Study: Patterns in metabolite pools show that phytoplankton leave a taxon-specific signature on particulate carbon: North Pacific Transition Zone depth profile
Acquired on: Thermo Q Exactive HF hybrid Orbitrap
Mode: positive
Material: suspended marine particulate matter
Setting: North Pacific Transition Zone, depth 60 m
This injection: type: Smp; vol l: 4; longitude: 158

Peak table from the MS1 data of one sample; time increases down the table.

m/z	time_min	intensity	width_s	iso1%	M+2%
581.557	11.02	9.2e4	19	52	-
739.568	11.02	8.3e4	8	-	-
325.966	11.02	8.0e4	27	-	-
439.013	11.02	7.6e4	19	-	-
737.570	11.02	7.3e4	21	-	-
343.042	11.02	5.9e4	42	-	-
347.145	11.02	5.3e4	5	-	-
329.961	11.02	4.7e4	12	-	-
878.565	11.02	3.9e4	12	-	-
718.558	11.02	3.9e4	6	-	-
115.958	11.02	3.8e4	18	-	-
493.015	11.02	3.5e4	10	-	-
871.577	11.04	8.9e4	40	-	-
120.066	11.05	9.1e4	13	-	-
73.035	11.05	7.2e4	59	-	-
525.558	11.07	1.0e5	19	-	-
420.051	11.07	6.6e4	6	-	-
362.555	11.07	5.9e4	7	-	-
523.562	11.07	5.8e4	18	-	-
755.095	11.07	3.3e4	11	-	-
757.093	11.08	3.3e4	9	-	-
176.092	11.10	2.0e5	7	-	-
720.021	11.10	4.0e4	5	-	-
245.113	11.12	1.7e5	7	-	-
277.953	11.12	1.2e5	5	-	-
275.956	11.12	9.8e4	5	-	-
258.991	11.12	8.8e4	5	-	-
261.984	11.12	8.3e4	5	-	-
133.074	11.12	6.8e4	7	-	-
279.950	11.12	5.7e4	6	-	-
383.852	11.12	5.6e4	4	-	-
242.115	11.12	5.1e4	4	-	-
266.021	11.12	5.0e4	6	-	-
197.096	11.12	4.7e4	4	-	-
259.987	11.13	2.8e5	6	-	-
257.990	11.13	2.7e5	5	-	-
185.031	11.13	2.7e5	53	-	-
142.007	11.13	1.7e5	47	-	-
135.047	11.13	1.3e5	6	-	-
230.096	11.13	1.1e5	7	-	-
161.033	11.13	9.5e4	15	-	-
216.963	11.13	8.1e4	4	-	-
114.066	11.13	6.8e4	6	-	-
252.144	11.13	6.2e4	17	-	-
200.962	11.13	3.9e4	7	-	-
137.071	11.13	3.3e4	6	-	-
111.069	11.15	2.6e5	7	-	-
113.071	11.15	1.4e5	7	-	-
242.987	11.15	1.1e5	20	-	-
286.977	11.15	1.1e5	15	32	54
256.987	11.15	7.4e4	5	-	-
213.094	11.15	7.1e4	6	-	-
145.001	11.15	7.0e4	19	-	-
99.980	11.15	6.5e4	22	-	-
217.008	11.15	6.1e4	20	-	-
306.001	11.15	3.5e4	6	-	-
167.049	11.16	1.9e5	9	-	-
220.118	11.16	1.7e5	6	-	-
321.106	11.16	6.4e4	5	-	-
244.984	11.16	6.3e4	15	-	-
149.082	11.16	5.9e4	23	-	-
219.005	11.16	4.6e4	16	-	-
184.073	11.16	4.6e4	7	-	-
216.972	11.16	4.2e4	22	-	-
539.227	11.16	3.2e4	6	-	-
104.107	11.18	2.2e5	13	-	-
131.082	11.18	1.1e5	89	-	-
161.128	11.18	3.9e4	5	-	-
107.061	11.18	3.4e4	5	-	-
63.058	11.19	6.5e4	29	-	-
288.035	11.19	6.1e4	7	-	-
285.030	11.19	5.3e4	26	-	-
152.039	11.19	4.6e4	33	-	-
189.018	11.19	4.3e4	13	-	-
313.044	11.19	3.7e4	21	-	-
234.070	11.21	4.3e4	10	-	-
328.978	11.21	3.8e4	16	-	-
350.017	11.21	3.4e4	15	-	-
130.047	11.22	2.3e5	12	-	-
148.097	11.22	5.4e4	37	-	-
490.710	11.22	4.3e4	9	-	-
190.097	11.22	3.6e4	102	-	-
120.102	11.22	3.3e4	10	-	-
201.995	11.24	4.2e4	35	-	-
134.071	11.24	3.4e4	10	-	-
128.071	11.24	3.2e4	15	-	-
414.980	11.25	7.4e4	11	32	-
193.063	11.25	7.4e4	11	-	-
454.960	11.25	3.7e4	20	-	-
500.949	11.25	3.5e4	24	-	-
503.912	11.25	3.3e4	17	-	-
195.076	11.25	3.3e4	7	-	-
284.988	11.25	3.2e4	16	-	-
649.883	11.25	3.2e4	14	-	-
166.082	11.27	7.9e4	24	-	-
110.009	11.27	4.4e4	199	-	-
108.081	11.27	3.6e4	13	-	-
195.069	11.28	1.1e5	8	-	-
214.974	11.28	7.1e4	55	-	-
244.018	11.28	6.0e4	15	-	-
